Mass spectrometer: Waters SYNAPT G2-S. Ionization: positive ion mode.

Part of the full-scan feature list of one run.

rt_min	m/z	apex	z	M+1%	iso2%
12.31	172.153	1.8e2	-	-	-
12.37	599.973	6.4e2	3	95	-
12.37	614.648	5.5e2	3	85	-
12.37	564.342	5.1e2	3	80	-
12.37	595.348	4.9e2	3	148	-
12.37	759.222	3.7e2	-	-	-
12.37	581.001	3.4e2	3	125	-
12.37	522.302	2.7e2	-	-	-
12.37	761.220	2.5e2	-	-	-
12.37	153.115	2.5e2	-	-	-
12.37	779.147	2.4e2	-	-	-
12.37	815.482	2.3e2	-	-	-
12.37	327.904	2.0e2	-	-	-
12.44	551.320	1.1e3	3	67	-
12.44	565.994	1.1e3	3	77	-
12.44	285.205	5.2e2	-	-	-
12.44	585.298	5.1e2	3	142	-
12.44	590.621	5.0e2	-	-	-
12.44	822.427	4.6e2	-	-	-
12.44	844.443	4.5e2	-	-	-
12.44	536.639	4.4e2	3	124	-
12.44	758.219	4.1e2	-	-	-
12.44	605.301	3.1e2	-	-	-
12.44	549.669	2.9e2	-	-	-
12.44	556.977	2.9e2	-	-	-
12.44	136.076	2.7e2	-	-	-
12.44	378.895	2.7e2	-	-	-
12.50	150.103	5.9e2	-	-	-
12.50	570.620	5.8e2	3	75	-
12.50	800.911	5.3e2	-	-	-
12.50	600.316	4.1e2	-	-	-
12.50	556.615	3.4e2	-	-	-
12.50	727.435	3.2e2	2	129	-
12.50	734.375	3.1e2	-	-	-
12.50	756.385	3.1e2	-	-	-
12.50	705.417	3.1e2	-	-	-
12.50	227.128	2.7e2	-	-	-
12.50	301.901	2.4e2	-	-	-
12.50	100.076	1.7e2	-	-	-
12.50	820.447	1.4e2	-	-	-
12.58	778.399	5.6e2	2	75	-
12.58	734.879	4.7e2	-	-	-
12.58	231.124	4.7e2	-	-	-
12.58	683.405	4.5e2	2	74	-
12.58	698.488	3.8e2	2	102	-
12.58	121.040	3.6e2	-	-	-
12.58	173.107	2.9e2	-	-	-
12.58	289.124	2.8e2	-	-	-
12.58	178.136	2.4e2	-	-	-
12.58	488.873	2.3e2	-	-	-
12.58	336.130	2.0e2	-	-	-
12.58	277.142	1.7e2	-	-	-
12.58	140.082	1.6e2	-	-	-
12.64	467.204	1.3e3	-	-	-
12.64	297.240	6.9e2	-	-	-
12.64	661.391	5.4e2	-	-	-
12.64	712.361	4.3e2	2	101	-
12.64	174.103	3.5e2	-	-	-
12.64	265.140	2.7e2	-	-	-
12.64	180.067	1.5e2	-	-	-
12.71	123.092	1.2e3	-	-	-
12.71	631.110	1.0e3	-	-	-
12.71	189.114	7.1e2	-	-	-
12.71	273.094	6.1e2	-	-	-
12.71	614.177	5.0e2	-	-	-
12.71	177.113	4.0e2	-	-	-
12.71	199.095	3.2e2	-	-	-
12.71	359.205	2.9e2	-	-	-
12.71	259.913	2.6e2	-	-	-
12.71	163.087	2.4e2	-	-	-
12.71	280.096	2.3e2	-	-	-
12.71	219.110	2.2e2	-	-	-
12.77	109.076	6.4e2	-	-	-
12.77	285.132	5.4e2	-	-	-
12.77	293.174	5.1e2	-	-	-
12.77	399.177	4.4e2	-	-	-
12.77	305.156	4.2e2	-	-	-
12.77	133.077	3.4e2	-	-	-
12.77	172.113	2.8e2	-	-	-
12.77	218.916	2.8e2	-	-	-
12.77	155.155	2.5e2	-	-	-
12.77	166.134	2.3e2	-	-	-
12.77	163.124	2.3e2	-	-	-
12.77	329.226	2.1e2	-	-	-
12.77	342.268	1.6e2	-	-	-
12.83	150.092	3.4e2	-	-	-
12.83	249.146	3.2e2	-	-	-
12.83	193.130	3.0e2	-	-	-
12.83	175.096	2.6e2	-	-	-
12.83	277.177	2.3e2	-	-	-
12.91	371.162	1.7e3	-	-	-
12.91	137.109	6.2e2	-	-	-
12.91	139.087	4.0e2	-	-	-
12.91	135.092	2.7e2	-	-	-
12.91	263.161	2.5e2	-	-	-
12.91	194.129	2.3e2	-	-	-
12.91	134.097	2.2e2	-	-	-
12.91	210.086	2.2e2	-	-	-
12.91	126.092	1.8e2	-	-	-
12.91	249.184	1.7e2	-	-	-
12.96	289.151	3.6e2	-	-	-
12.96	124.076	3.3e2	-	-	-
12.96	161.019	2.8e2	-	-	-
12.96	269.866	2.8e2	-	-	-
12.96	291.193	2.5e2	-	-	-
12.96	191.117	2.1e2	-	-	-
12.96	285.840	1.6e2	-	-	-
13.04	218.108	1.1e3	-	-	-
13.04	111.092	7.4e2	-	-	-
13.04	354.285	5.9e2	-	-	-
13.04	289.154	4.2e2	-	-	-
13.04	181.097	4.0e2	-	-	-
13.04	279.192	3.5e2	-	-	-
13.04	114.092	3.1e2	-	-	-
13.04	192.175	2.8e2	-	-	-
13.04	166.109	2.8e2	-	-	-
13.04	231.137	2.8e2	-	-	-
13.04	159.101	2.0e2	-	-	-
13.10	179.064	1.1e3	-	-	-
13.10	233.080	6.8e2	-	-	-
13.10	108.081	6.2e2	-	-	-
13.10	329.231	4.1e2	-	-	-
13.10	126.078	3.3e2	-	-	-
13.10	361.145	3.0e2	-	-	-
13.10	369.297	2.8e2	-	-	-
13.18	107.967	2.2e3	-	-	-
13.18	339.158	2.0e3	-	-	-
13.18	102.128	1.8e3	-	-	-
13.18	165.114	1.8e3	-	-	-
13.18	105.954	1.4e3	-	-	-
13.18	341.265	1.1e3	-	-	-
13.18	315.177	1.0e3	-	-	-
13.18	138.103	9.4e2	-	-	-
13.18	242.848	5.7e2	-	-	-
13.18	139.123	5.3e2	-	-	-
13.18	414.269	5.1e2	-	-	-
13.18	421.232	5.0e2	-	-	-
13.18	283.225	3.4e2	-	-	-
13.18	464.892	3.3e2	-	-	-
13.18	206.893	3.3e2	-	-	-
13.18	699.797	3.1e2	-	-	-
13.23	122.097	2.5e3	-	-	-
13.23	144.983	2.1e3	-	-	-
13.23	243.941	2.0e3	-	-	-
13.23	218.920	1.6e3	-	-	-
13.23	257.136	1.5e3	-	-	-
13.23	410.855	1.4e3	-	-	-
13.23	110.072	1.3e3	-	-	-
13.23	443.204	1.3e3	-	-	-
13.23	252.876	1.1e3	-	-	-
13.23	146.981	9.1e2	-	-	-
13.23	271.168	8.8e2	-	-	-
13.23	331.209	8.4e2	-	-	-
13.23	412.853	8.1e2	-	-	-
13.23	231.121	8.0e2	-	-	-
13.23	342.869	7.3e2	-	-	-
13.23	109.076	7.0e2	-	-	-
13.23	353.219	6.4e2	-	-	-
13.23	201.110	6.3e2	-	-	-
13.23	270.977	6.3e2	-	-	-
13.23	505.861	6.2e2	-	-	-
13.23	185.115	6.1e2	-	-	-
13.23	175.955	5.5e2	-	-	-
13.23	224.030	5.2e2	-	-	-
13.23	136.087	5.2e2	-	-	-
13.23	344.865	5.1e2	-	-	-
13.23	259.116	4.8e2	-	-	-
13.23	284.910	4.8e2	-	-	-
13.23	185.888	4.2e2	-	-	-
13.23	771.606	4.0e2	-	-	-
13.23	385.292	3.7e2	-	-	-
13.23	358.842	3.6e2	-	-	-
13.23	191.129	3.5e2	-	-	-
13.23	292.072	3.5e2	-	-	-
13.23	307.188	2.9e2	-	-	-
13.29	148.087	1.7e3	-	-	-
13.29	163.098	8.9e2	-	-	-
13.37	247.166	1.6e3	-	-	-
13.43	132.955	1.9e3	-	-	-
13.43	121.958	9.9e2	-	-	-
13.43	133.063	9.5e2	-	-	-
13.43	156.890	9.3e2	-	-	-
13.43	109.969	8.7e2	-	-	-
13.43	197.916	6.6e2	-	-	-
13.43	138.973	4.5e2	-	-	-
13.43	118.065	2.1e2	-	-	-
13.51	122.964	1.3e3	-	-	-
13.51	184.885	8.1e2	-	-	-
13.51	220.113	3.5e2	-	-	-
13.57	105.963	1.1e3	-	-	-
13.64	116.975	9.3e2	-	-	-
13.64	230.890	9.1e2	-	-	-
13.64	111.969	7.8e2	-	-	-
13.64	138.962	6.0e2	-	-	-
13.64	156.042	5.5e2	-	-	-
13.64	113.940	4.3e2	-	-	-
13.64	414.273	3.8e2	-	-	-
13.64	114.959	3.2e2	-	-	-
13.70	149.907	6.8e2	-	-	-
13.70	197.908	6.3e2	-	-	-
13.70	135.992	5.9e2	-	-	-
13.70	357.842	5.9e2	-	-	-
13.70	219.897	5.4e2	-	-	-
13.70	234.862	4.0e2	-	-	-
13.70	179.991	3.3e2	-	-	-
13.70	196.411	3.2e2	-	-	-
13.70	295.837	2.8e2	-	-	-
13.70	186.956	2.5e2	-	-	-
13.70	206.949	2.1e2	-	-	-
13.70	192.921	2.1e2	-	-	-
13.70	110.977	1.6e2	-	-	-
13.76	167.917	2.2e3	-	-	-
13.76	117.935	2.1e3	-	-	-
13.76	142.967	2.0e3	-	-	-
13.76	114.971	2.0e3	-	-	-
13.76	192.949	1.6e3	-	-	-
13.76	201.887	1.3e3	-	-	-
13.76	250.900	1.3e3	-	-	-
13.76	131.951	1.0e3	-	-	-
13.76	262.857	1.0e3	-	-	-
13.76	279.864	9.4e2	-	-	-
13.76	196.913	9.1e2	-	-	-
13.76	101.940	8.1e2	-	-	-
13.76	269.911	7.8e2	-	-	-
13.76	102.013	7.1e2	-	-	-
13.76	150.915	5.4e2	-	-	-
13.76	276.886	4.9e2	-	-	-
13.76	270.910	4.9e2	-	-	-
13.76	188.939	3.9e2	-	-	-
13.76	172.863	3.8e2	-	-	-
13.76	411.758	3.2e2	-	-	-
13.76	139.963	3.0e2	-	-	-
13.76	246.863	2.7e2	-	-	-
13.76	261.920	2.6e2	-	-	-
13.76	243.897	2.3e2	-	-	-
13.76	337.860	2.2e2	-	-	-
13.76	453.784	2.2e2	-	-	-
13.84	209.939	1.5e3	1	20	15
13.84	172.977	1.3e3	-	-	-
13.84	222.960	5.8e2	-	-	-
13.84	301.076	4.9e2	-	-	-
13.84	218.867	4.5e2	-	-	-
13.84	213.889	4.3e2	-	-	-
13.84	303.883	4.1e2	-	-	-
13.84	322.887	3.5e2	-	-	-
13.84	131.962	3.5e2	-	-	-
13.84	217.860	3.5e2	-	-	-
13.84	219.933	3.3e2	-	-	-
13.84	119.090	2.2e2	-	-	-
13.84	115.939	2.0e2	-	-	-
13.84	226.158	1.6e2	-	-	-
13.89	247.893	7.2e2	-	-	-
13.89	145.930	7.0e2	-	-	-
13.89	116.976	6.1e2	-	-	-
13.89	276.882	4.6e2	-	-	-
13.89	138.958	3.7e2	-	-	-
13.89	191.930	3.5e2	-	-	-
13.89	321.884	3.2e2	-	-	-
13.89	173.932	2.7e2	-	-	-
13.89	218.913	1.0e2	-	-	-
13.97	348.884	1.8e2	-	-	-
14.03	275.888	6.1e2	-	-	-
14.03	128.970	2.8e2	-	-	-
14.03	219.928	2.4e2	-	-	-
14.03	174.876	1.5e2	-	-	-
14.10	149.927	2.3e2	-	-	-
14.10	295.873	1.6e2	-	-	-
14.10	131.971	1.4e2	-	-	-
14.16	270.904	3.5e2	-	-	-
14.16	325.058	2.5e2	-	-	-
14.16	273.891	2.3e2	-	-	-
14.16	321.889	2.2e2	-	-	-
14.16	263.905	1.8e2	-	-	-
14.16	116.928	1.7e2	-	-	-
14.16	155.962	1.5e2	-	-	-
14.16	410.819	1.4e2	-	-	-
14.16	127.040	1.3e2	-	-	-
14.22	325.867	2.1e2	-	-	-
14.22	184.942	2.0e2	-	-	-
14.22	207.944	1.6e2	-	-	-
14.22	227.939	1.5e2	-	-	-
14.27	103.009	2.3e2	-	-	-
14.27	289.915	2.2e2	-	-	-
14.27	274.889	2.0e2	-	-	-
14.27	140.972	1.9e2	-	-	-
14.27	144.982	1.4e2	-	-	-
14.32	173.983	4.9e2	-	-	-
14.32	166.933	3.6e2	-	-	-
14.32	392.811	3.0e2	-	-	-
14.32	192.924	1.4e2	-	-	-
14.32	126.988	1.3e2	-	-	-
14.32	311.836	1.3e2	-	-	-
14.40	385.843	3.4e2	-	-	-
14.40	251.904	2.6e2	-	-	-
14.40	173.929	2.3e2	-	-	-
14.40	156.959	2.0e2	-	-	-
14.40	113.951	1.1e2	-	-	-
14.46	182.962	1.7e2	-	-	-
14.46	185.892	1.5e2	-	-	-
14.46	135.945	1.3e2	-	-	-
14.46	156.891	1.0e2	-	-	-
14.58	284.903	1.3e2	-	-	-
14.72	156.042	6.3e2	-	-	-
14.72	269.918	2.2e2	-	-	-
14.72	195.930	2.2e2	-	-	-
